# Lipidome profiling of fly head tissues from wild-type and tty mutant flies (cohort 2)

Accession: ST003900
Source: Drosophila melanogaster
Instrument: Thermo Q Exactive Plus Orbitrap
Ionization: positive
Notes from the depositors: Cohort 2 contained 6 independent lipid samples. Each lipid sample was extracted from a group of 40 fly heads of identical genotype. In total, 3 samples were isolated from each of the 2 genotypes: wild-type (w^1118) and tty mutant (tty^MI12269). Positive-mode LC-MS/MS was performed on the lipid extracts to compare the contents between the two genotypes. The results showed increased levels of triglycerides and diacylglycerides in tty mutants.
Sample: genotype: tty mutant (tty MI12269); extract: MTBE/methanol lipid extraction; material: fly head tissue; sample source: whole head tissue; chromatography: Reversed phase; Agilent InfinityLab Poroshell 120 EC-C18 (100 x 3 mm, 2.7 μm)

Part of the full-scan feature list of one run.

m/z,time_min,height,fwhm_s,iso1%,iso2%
903.377,9.59,4.5e5,16,-,-
1017.686,9.59,3.4e5,6,81,33
487.359,9.59,2.9e5,6,-,-
796.533,9.59,2.7e5,4,-,-
818.546,9.59,2.4e5,5,-,-
369.261,9.59,2.2e5,11,-,-
327.241,9.59,2.1e5,3,-,-
441.281,9.59,2.1e5,3,-,-
515.355,9.59,2.0e5,10,-,-
413.287,9.59,1.8e5,15,-,-
980.601,9.59,1.7e5,11,-,-
943.067,9.59,1.5e5,8,-,-
921.407,9.59,1.5e5,12,-,-
633.384,9.59,1.5e5,5,-,-
553.264,9.60,2.5e5,10,-,-
567.355,9.60,2.3e5,13,-,-
973.523,9.60,1.4e5,9,-,-
386.157,9.60,1.4e5,8,-,-
464.313,9.60,1.4e5,9,-,-
1020.607,9.61,1.4e5,8,-,-
998.122,9.61,1.4e5,4,-,-
528.392,9.62,4.3e5,13,-,-
528.320,9.62,2.9e5,13,-,-
562.308,9.62,2.5e5,13,-,-
805.010,9.62,2.2e5,8,-,-
507.799,9.62,1.5e5,4,-,-
626.327,9.62,1.4e5,14,-,-
1031.650,9.62,1.3e5,4,-,-
321.282,9.63,1.2e6,9,-,-
552.384,9.63,1.1e6,16,18,-
1065.684,9.63,1.1e6,11,-,-
975.640,9.63,7.7e5,7,58,19
510.400,9.63,5.4e5,12,-,-
1043.702,9.63,4.2e5,12,73,-
383.276,9.63,3.0e5,10,-,-
375.305,9.63,2.6e5,16,-,-
1067.690,9.63,2.4e5,10,-,-
1021.157,9.63,2.0e5,4,-,-
621.325,9.63,1.7e5,8,-,-
708.343,9.63,1.5e5,10,-,-
499.309,9.63,1.5e5,10,-,-
415.315,9.63,1.3e5,11,-,-
435.301,9.64,5.3e5,9,-,-
333.242,9.64,4.1e5,9,24,-
521.297,9.64,2.1e5,9,-,-
1022.623,9.64,1.6e5,2,-,-
537.285,9.64,1.4e5,12,-,-
604.345,9.65,2.7e5,7,50,-
464.358,9.65,2.1e5,12,-,-
465.295,9.65,1.7e5,12,-,-
580.408,9.65,1.5e5,12,-,-
407.237,9.66,5.3e5,8,-,-
363.171,9.66,4.3e5,10,-,-
620.323,9.66,3.7e5,8,-,-
351.231,9.66,1.5e5,11,-,-
626.339,9.66,1.1e6,12,30,-
466.373,9.66,5.9e5,12,31,-
385.153,9.66,5.8e5,12,-,-
305.259,9.66,2.2e5,4,-,-
819.048,9.66,2.0e5,10,-,-
516.357,9.66,1.4e5,16,-,-
438.378,9.67,8.9e5,12,29,-
450.277,9.67,8.0e5,12,30,-
423.430,9.67,7.5e5,13,-,-
464.292,9.67,5.1e5,12,-,-
443.334,9.67,3.9e5,6,-,-
581.403,9.67,3.8e5,15,-,-
471.329,9.67,3.7e5,10,-,-
439.426,9.67,2.2e5,9,-,-
512.361,9.67,1.9e5,12,-,-
507.297,9.67,1.9e5,3,-,-
687.399,9.67,1.8e5,7,-,-
406.355,9.67,1.4e5,4,-,-
414.322,9.68,7.8e5,12,-,-
352.320,9.68,7.2e5,15,27,-
342.212,9.68,4.4e5,10,-,-
797.034,9.68,1.9e5,12,55,-
343.206,9.69,2.1e5,10,-,-
348.310,9.69,1.9e5,6,-,-
1066.688,9.70,6.2e5,10,-,-
774.520,9.70,2.5e5,8,114,-
550.374,9.70,2.4e5,17,-,-
623.348,9.70,2.1e5,15,-,-
437.285,9.70,1.9e5,6,-,-
989.604,9.70,1.4e5,6,-,-
547.345,9.71,5.5e5,14,-,-
311.258,9.71,4.9e5,3,-,-
552.329,9.71,3.6e5,11,-,-
472.331,9.71,2.3e5,7,-,-
377.257,9.71,1.6e5,13,-,-
978.560,9.71,1.6e5,9,-,-
1020.654,9.71,1.5e5,6,-,-
1046.622,9.71,1.4e5,9,-,-
531.296,9.72,2.0e5,9,-,-
364.175,9.72,1.8e5,10,-,-
544.838,9.72,1.7e5,10,-,-
563.301,9.72,1.7e5,15,-,-
343.211,9.72,1.6e5,12,-,-
487.351,9.72,4.5e5,10,-,-
536.371,9.72,4.2e5,13,44,-
